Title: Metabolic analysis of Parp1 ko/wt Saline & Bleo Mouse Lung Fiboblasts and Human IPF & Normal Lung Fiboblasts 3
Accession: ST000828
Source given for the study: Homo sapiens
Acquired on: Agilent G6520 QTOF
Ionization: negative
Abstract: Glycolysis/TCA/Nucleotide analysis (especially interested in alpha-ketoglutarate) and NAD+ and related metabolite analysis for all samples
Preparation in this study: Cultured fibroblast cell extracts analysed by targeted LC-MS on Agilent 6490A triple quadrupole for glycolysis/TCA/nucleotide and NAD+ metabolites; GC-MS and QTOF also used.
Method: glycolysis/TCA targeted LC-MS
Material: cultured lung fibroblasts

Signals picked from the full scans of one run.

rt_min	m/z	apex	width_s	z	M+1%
28.52	248.044	1.3e3	45	-	-
28.52	750.540	9.2e2	48	-	-
28.55	723.490	2.1e3	118	-	-
28.55	121.030	9.6e2	8	-	-
28.57	325.183	8.3e2	32	-	-
28.57	722.491	7.3e2	8	-	-
28.58	151.051	9.1e2	37	-	-
28.60	151.053	9.4e2	7	-	-
28.60	1008.001	9.1e2	80	-	-
28.62	171.101	1.1e3	23	-	-
28.62	281.249	1.1e3	34	-	-
28.67	325.013	8.5e2	10	-	-
28.73	728.994	1.2e3	21	-	-
28.73	269.246	9.5e2	23	-	-
28.73	274.048	9.1e2	8	-	-
28.80	274.054	1.2e3	6	-	-
28.80	286.913	1.1e3	8	-	-
28.82	121.034	1.1e3	22	-	-
28.83	136.935	1.1e3	25	-	-
28.85	223.019	7.7e2	53	-	-
28.85	693.968	7.7e2	12	-	-
28.87	281.248	1.2e3	23	-	-
28.88	209.066	7.6e2	12	-	-
28.90	265.147	1.2e3	16	-	-
28.92	263.053	1.4e3	87	-	-
28.93	171.099	7.4e2	14	-	-
28.95	286.910	1.1e3	36	-	-
28.95	121.030	7.5e2	8	-	-
28.97	284.266	1.3e3	134	-	-
29.03	199.166	7.8e2	6	-	-
29.05	173.003	1.2e3	10	-	-
29.05	299.000	7.7e2	25	-	-
29.08	1008.004	8.4e2	34	-	-
29.10	325.013	8.7e2	9	-	-
29.10	258.919	8.6e2	38	-	-
29.10	725.507	8.4e2	21	-	-
29.12	274.050	1.4e3	121	-	-
29.13	682.588	2.1e3	125	-	-
29.13	305.019	1.0e3	17	-	-
29.13	174.989	8.7e2	18	-	-
29.13	345.086	7.4e2	23	-	-
29.15	305.245	7.8e2	29	-	-
29.17	174.955	9.3e2	79	-	-
29.18	263.051	1.3e3	18	-	-
29.18	151.054	7.3e2	5	-	-
29.22	130.088	8.2e2	50	-	-
29.23	844.608	7.3e2	66	-	-
29.30	143.107	1.5e3	119	-	-
29.32	121.030	8.6e2	9	-	-
29.32	305.024	7.8e2	7	-	-
29.32	345.086	7.7e2	26	-	-
29.33	284.269	1.2e3	22	-	-
29.33	269.245	7.6e2	33	-	-
29.35	176.044	1.9e3	193	-	-
29.35	210.932	1.6e3	8	-	-
29.37	199.167	7.6e2	23	-	-
29.38	173.956	8.5e2	15	-	-
29.42	293.175	1.2e3	10	-	-
29.42	723.973	7.9e2	8	-	-
29.47	210.933	1.5e3	8	-	-
29.47	208.071	1.5e3	147	-	-
29.47	265.148	1.1e3	36	-	-
29.47	685.599	8.7e2	43	-	-
29.48	263.054	1.4e3	11	-	-
29.48	177.039	8.9e2	34	-	-
29.50	325.020	8.3e2	26	-	-
29.52	339.030	9.3e2	27	-	-
29.52	656.570	7.7e2	40	-	-
29.57	1008.004	9.9e2	38	-	-
29.57	325.180	9.1e2	3	-	-
29.63	208.934	3.0e3	185	-	-
29.63	417.071	7.9e2	23	-	-
29.65	312.170	1.0e3	17	-	-
29.65	299.004	9.9e2	24	-	-
29.67	121.033	1.1e3	40	-	-
29.68	725.505	1.0e3	29	-	-
29.68	174.989	8.1e2	53	-	-
29.68	423.092	7.7e2	9	-	-
29.72	258.921	7.4e2	18	-	-
29.73	177.040	1.1e3	3	-	-
29.78	241.217	2.9e3	216	-	-
29.78	293.180	1.1e3	23	-	-
29.78	171.139	1.0e3	7	-	-
29.80	271.158	7.5e2	26	-	-
29.83	685.603	1.1e3	120	-	-
29.83	171.102	1.0e3	27	-	-
29.85	232.925	1.4e3	33	-	-
29.85	136.932	1.2e3	42	-	-
29.88	1080.013	7.5e2	45	-	-
29.88	656.572	7.3e2	33	-	-
29.90	345.087	8.7e2	27	-	-
29.92	299.003	8.3e2	5	-	-
29.92	999.013	7.2e2	47	-	-
29.93	210.929	1.7e3	54	-	-
29.93	281.250	1.3e3	8	-	-
29.93	312.172	8.8e2	27	-	-
29.95	293.175	1.3e3	10	-	-
29.95	683.591	1.0e3	95	-	-
29.95	177.037	8.6e2	10	-	-
29.95	150.935	7.3e2	28	-	-
